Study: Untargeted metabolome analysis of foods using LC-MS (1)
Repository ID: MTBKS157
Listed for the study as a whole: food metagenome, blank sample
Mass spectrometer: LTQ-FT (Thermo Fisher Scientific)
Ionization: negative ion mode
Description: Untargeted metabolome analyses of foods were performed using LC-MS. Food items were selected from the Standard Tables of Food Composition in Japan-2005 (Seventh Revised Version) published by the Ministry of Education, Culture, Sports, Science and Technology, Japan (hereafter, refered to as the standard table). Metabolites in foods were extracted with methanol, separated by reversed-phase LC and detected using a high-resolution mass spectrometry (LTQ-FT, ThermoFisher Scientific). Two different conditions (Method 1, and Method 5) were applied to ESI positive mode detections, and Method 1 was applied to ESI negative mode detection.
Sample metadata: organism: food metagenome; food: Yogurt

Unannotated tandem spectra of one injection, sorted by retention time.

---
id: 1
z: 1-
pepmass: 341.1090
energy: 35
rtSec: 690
mzs: [183.0403,183.9637,282.1274,226.1931,197.0029,226.9764,198.7643,197.9955,185.8869,240.1132,161.0501]
intensities: [100,93,37,26,24,23,22,13,8,7,7]

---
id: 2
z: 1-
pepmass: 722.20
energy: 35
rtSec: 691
mzs: [379.2616,539.2962,622.7128,421.1915,341.2399,377.3665]
intensities: [100,90,33,28,26,18]

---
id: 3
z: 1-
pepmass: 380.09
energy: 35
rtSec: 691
mzs: [160.9659,178.9233,161.9663,262.7710,142.9350,179.9816,340.9670,263.8319,162.9456,280.8174]
intensities: [100,40,25,9,8,8,8,6,5,5]

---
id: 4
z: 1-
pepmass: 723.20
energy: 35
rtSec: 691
mzs: [379.3356,503.7948,539.3157]
intensities: [100,93,36]

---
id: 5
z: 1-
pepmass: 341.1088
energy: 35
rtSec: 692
mzs: [183.0674,161.0438,184.1334,184.8835,185.9666,197.1078,212.2479,198.0315,228.0884,226.0398,255.0818]
intensities: [100,59,51,40,26,24,23,15,12,7,6]

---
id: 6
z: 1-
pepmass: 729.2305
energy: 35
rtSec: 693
mzs: [448.2217]
intensities: [100]

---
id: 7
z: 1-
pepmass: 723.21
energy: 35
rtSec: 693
mzs: [381.3983,625.2502,466.0875,539.2511,379.2853,582.3794]
intensities: [100,66,49,26,26,22]

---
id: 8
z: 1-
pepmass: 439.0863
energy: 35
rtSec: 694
mzs: [379.0699,178.8756,160.9740,421.2571,378.1234,262.7235,277.1369,401.2620,250.9615,220.9104,184.9359,259.0622,403.3499,340.4178]
intensities: [100,81,69,56,16,8,8,7,7,7,6,6,4,4]

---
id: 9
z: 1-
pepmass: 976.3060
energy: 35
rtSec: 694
mzs: [719.2803]
intensities: [100]

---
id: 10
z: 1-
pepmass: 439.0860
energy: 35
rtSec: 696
mzs: [379.2155,161.0157,421.2180,179.0245,277.0885,263.2487,323.1540,130.8496,340.9979,311.2306]
intensities: [100,93,62,25,21,12,11,7,5,5]

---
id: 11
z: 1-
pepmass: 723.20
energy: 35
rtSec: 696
mzs: [511.9397,466.1534,539.0449,391.9357]
intensities: [100,43,36,35]

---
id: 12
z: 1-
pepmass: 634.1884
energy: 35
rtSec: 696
mzs: [290.1852,292.1312,242.0319,377.0449,453.1133,411.3275,471.2374,537.2054,574.2375,573.2826,539.0045]
intensities: [100,73,66,33,25,18,16,12,12,6,5]

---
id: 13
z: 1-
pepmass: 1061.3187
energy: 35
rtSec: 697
mzs: [905.8029]
intensities: [100]

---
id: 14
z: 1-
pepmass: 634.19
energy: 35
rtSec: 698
mzs: [292.0105,291.1775,241.9674,290.1173,377.2753,573.3468,471.2933]
intensities: [100,64,54,14,12,5,5]

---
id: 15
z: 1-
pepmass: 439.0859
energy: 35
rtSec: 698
mzs: [160.9816,421.2447,379.0832,178.9607,143.0467,259.0997,221.0469,262.7950,222.8317]
intensities: [100,64,44,27,14,13,8,5,3]

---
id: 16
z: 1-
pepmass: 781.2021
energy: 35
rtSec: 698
mzs: [762.1168]
intensities: [100]

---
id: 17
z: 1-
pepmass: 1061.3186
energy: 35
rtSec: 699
mzs: [1051.1471,828.1902,830.1958,541.0361,1042.2550,777.4889]
intensities: [100,43,34,29,27,22]

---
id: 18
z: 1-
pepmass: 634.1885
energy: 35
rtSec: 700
mzs: [292.1663,290.2579,242.1051,291.1859,573.7840,436.1865,377.0677,309.3079,572.2686]
intensities: [100,69,41,34,13,12,10,9,5]

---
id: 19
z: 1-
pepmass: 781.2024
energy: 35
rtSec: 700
mzs: [707.4728]
intensities: [100]

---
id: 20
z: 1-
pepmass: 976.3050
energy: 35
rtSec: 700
mzs: [632.9930,634.3943,958.0546]
intensities: [100,51,42]

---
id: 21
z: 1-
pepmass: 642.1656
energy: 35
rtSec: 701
mzs: [300.1439,220.0667,466.3910,423.9767]
intensities: [100,9,7,4]

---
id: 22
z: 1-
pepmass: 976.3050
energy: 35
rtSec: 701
mzs: [957.1519,684.1352,645.9975,750.5284]
intensities: [100,19,18,13]

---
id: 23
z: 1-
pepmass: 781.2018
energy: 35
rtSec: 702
mzs: [279.5679]
intensities: [100]

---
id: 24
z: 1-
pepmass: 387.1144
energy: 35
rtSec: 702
mzs: [341.3051,227.0003,170.1664]
intensities: [100,63,43]

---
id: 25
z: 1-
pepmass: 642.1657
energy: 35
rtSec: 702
mzs: [300.1956,466.0413,624.5999,423.9787,543.9586,244.0780]
intensities: [100,53,52,29,14,9]

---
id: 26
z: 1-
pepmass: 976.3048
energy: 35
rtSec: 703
mzs: [957.9199,633.9698,635.2484]
intensities: [100,25,21]

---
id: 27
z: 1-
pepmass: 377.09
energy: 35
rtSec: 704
mzs: [161.0486,178.9711,142.8947,341.0074,263.0948]
intensities: [100,40,6,5,3]

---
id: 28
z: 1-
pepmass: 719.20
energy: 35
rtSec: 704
mzs: [554.8632]
intensities: [100]

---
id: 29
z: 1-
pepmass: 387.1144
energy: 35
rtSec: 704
mzs: [341.0632,160.9482]
intensities: [100,51]

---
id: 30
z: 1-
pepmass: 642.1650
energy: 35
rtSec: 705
mzs: [300.1047,466.1406,582.2199,480.1771,381.9832]
intensities: [100,11,7,5,5]

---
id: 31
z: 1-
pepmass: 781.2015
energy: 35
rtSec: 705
mzs: [763.5317,745.3561,547.7186,764.2994,241.8747]
intensities: [100,41,16,15,9]

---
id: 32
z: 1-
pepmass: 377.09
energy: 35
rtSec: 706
mzs: [160.9859,178.9397,262.8316,142.9326,340.9407]
intensities: [100,42,8,7,7]

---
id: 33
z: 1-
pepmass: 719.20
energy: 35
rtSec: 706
mzs: [377.3145,615.9710,699.9812]
intensities: [100,25,19]

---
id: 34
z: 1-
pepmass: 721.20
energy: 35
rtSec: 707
mzs: [465.5098,379.1475,378.2657]
intensities: [100,73,25]

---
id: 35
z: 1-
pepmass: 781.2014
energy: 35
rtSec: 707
mzs: [763.4428,634.5246,762.0747,746.4384,578.4243]
intensities: [100,9,6,5,4]

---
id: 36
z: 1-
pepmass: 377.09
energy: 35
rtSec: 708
mzs: [160.9755,178.9824,341.1394,142.9663,262.9635,280.9578]
intensities: [100,43,12,10,5,4]

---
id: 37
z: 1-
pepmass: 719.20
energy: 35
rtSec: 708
mzs: [376.9260]
intensities: [100]

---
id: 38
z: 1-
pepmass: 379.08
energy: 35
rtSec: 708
mzs: [161.0026,178.9378,161.9867,262.7356,180.0207,143.0246,340.9622,163.0339,280.8862,263.7789,341.9970]
intensities: [100,46,18,7,7,6,5,4,4,4,4]

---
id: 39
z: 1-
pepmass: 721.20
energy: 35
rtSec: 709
mzs: [485.3017]
intensities: [100]

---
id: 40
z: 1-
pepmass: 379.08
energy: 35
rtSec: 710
mzs: [160.9549,179.0220,161.9766,340.9692,262.7642,143.0176,180.0544,342.0227]
intensities: [100,43,21,10,8,7,7,4]

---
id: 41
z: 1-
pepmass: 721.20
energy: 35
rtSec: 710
mzs: [463.3528]
intensities: [100]

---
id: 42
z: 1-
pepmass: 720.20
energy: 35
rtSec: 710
mzs: [700.2916]
intensities: [100]

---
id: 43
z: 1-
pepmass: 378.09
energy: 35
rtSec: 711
mzs: [160.9382,178.9070,161.9680,340.8870,143.0362,179.8594,262.7744]
intensities: [100,31,15,9,6,6,6]

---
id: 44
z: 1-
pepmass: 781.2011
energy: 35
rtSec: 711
mzs: [763.4770,764.4097,635.5875,745.5198,618.1749,667.7401,746.4930]
intensities: [100,12,7,6,4,4,3]

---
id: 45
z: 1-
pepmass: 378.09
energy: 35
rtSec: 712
mzs: [160.9682,179.0301,162.0076,340.9156,262.8858,180.0374,142.9659,280.8980]
intensities: [100,37,18,10,9,7,6,4]

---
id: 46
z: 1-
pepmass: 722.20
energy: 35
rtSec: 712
mzs: [380.0851,379.2162,703.1706,439.1268,538.7783,598.8215]
intensities: [100,94,61,42,29,21]

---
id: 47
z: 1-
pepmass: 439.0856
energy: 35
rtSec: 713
mzs: [161.0089,421.1937,277.0391,379.1699,178.9779,259.0607,341.0274,280.8444,263.0329,422.3911,125.0265,143.0128]
intensities: [100,70,48,43,37,12,10,8,6,4,3,3]

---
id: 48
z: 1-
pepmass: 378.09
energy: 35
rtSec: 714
mzs: [160.9809,178.9522,340.9683,262.7691,162.1025,143.0143,179.9239,280.9160]
intensities: [100,38,10,8,6,6,3,3]

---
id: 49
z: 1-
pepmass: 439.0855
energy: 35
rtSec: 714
mzs: [160.9781,421.1190,276.9926,179.0551,379.1682,258.9886,340.8927,323.2709,280.9549,263.0840,221.0657,142.9348]
intensities: [100,63,47,39,27,10,10,4,4,3,3,3]

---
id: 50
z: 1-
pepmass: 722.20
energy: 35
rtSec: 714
mzs: [379.2467,421.0421,600.0880]
intensities: [100,71,19]

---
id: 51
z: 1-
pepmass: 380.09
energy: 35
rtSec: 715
mzs: [161.0458,179.0118,162.0403,340.9580,180.0314,143.0507,262.7370,163.0080,280.9561,263.8300]
intensities: [100,39,22,11,9,7,6,4,4,4]

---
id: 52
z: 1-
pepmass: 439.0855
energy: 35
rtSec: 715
mzs: [161.0093,421.1046,379.1945,178.9752,277.1646,259.0294,341.0179,262.8763,180.0576,322.9256]
intensities: [100,66,57,37,32,15,14,10,3,3]

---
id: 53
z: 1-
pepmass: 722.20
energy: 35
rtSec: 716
mzs: [380.2435,343.2254,255.1977,539.5264]
intensities: [100,50,33,28]

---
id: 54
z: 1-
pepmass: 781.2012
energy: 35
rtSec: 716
mzs: [764.4990,442.7944,765.4059,661.2142,618.3484,739.0341,499.8254,746.5721,524.6742,592.4028,439.2672,685.0738,636.4210]
intensities: [100,19,15,15,13,13,13,11,7,7,5,5,4]

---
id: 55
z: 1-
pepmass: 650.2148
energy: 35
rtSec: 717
mzs: [308.1267,489.3152,632.4075,219.4767]
intensities: [100,44,20,13]

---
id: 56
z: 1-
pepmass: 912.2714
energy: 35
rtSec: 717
mzs: [672.0688]
intensities: [100]

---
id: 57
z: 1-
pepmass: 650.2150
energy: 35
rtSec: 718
mzs: [307.8319,357.0813,341.0500,290.0063]
intensities: [100,50,30,12]

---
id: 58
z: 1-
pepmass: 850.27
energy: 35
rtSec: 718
mzs: [724.3288]
intensities: [100]

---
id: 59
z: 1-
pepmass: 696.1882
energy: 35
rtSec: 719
mzs: [353.9214,439.0987,540.6424]
intensities: [100,99,9]

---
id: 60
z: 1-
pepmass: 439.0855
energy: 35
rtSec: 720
mzs: [178.9551,161.1017,379.2033,421.0514,258.9838,281.0551,251.1604,361.1369]
intensities: [100,83,40,30,20,7,4,3]

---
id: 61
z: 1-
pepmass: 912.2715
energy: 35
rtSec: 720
mzs: [892.1092]
intensities: [100]

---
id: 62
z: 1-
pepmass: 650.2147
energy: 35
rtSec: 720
mzs: [632.4954]
intensities: [100]

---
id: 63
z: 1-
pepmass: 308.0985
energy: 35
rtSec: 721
mzs: [290.0863,219.9955,170.0910,118.9871,201.9492,100.9544]
intensities: [100,58,56,48,7,6]
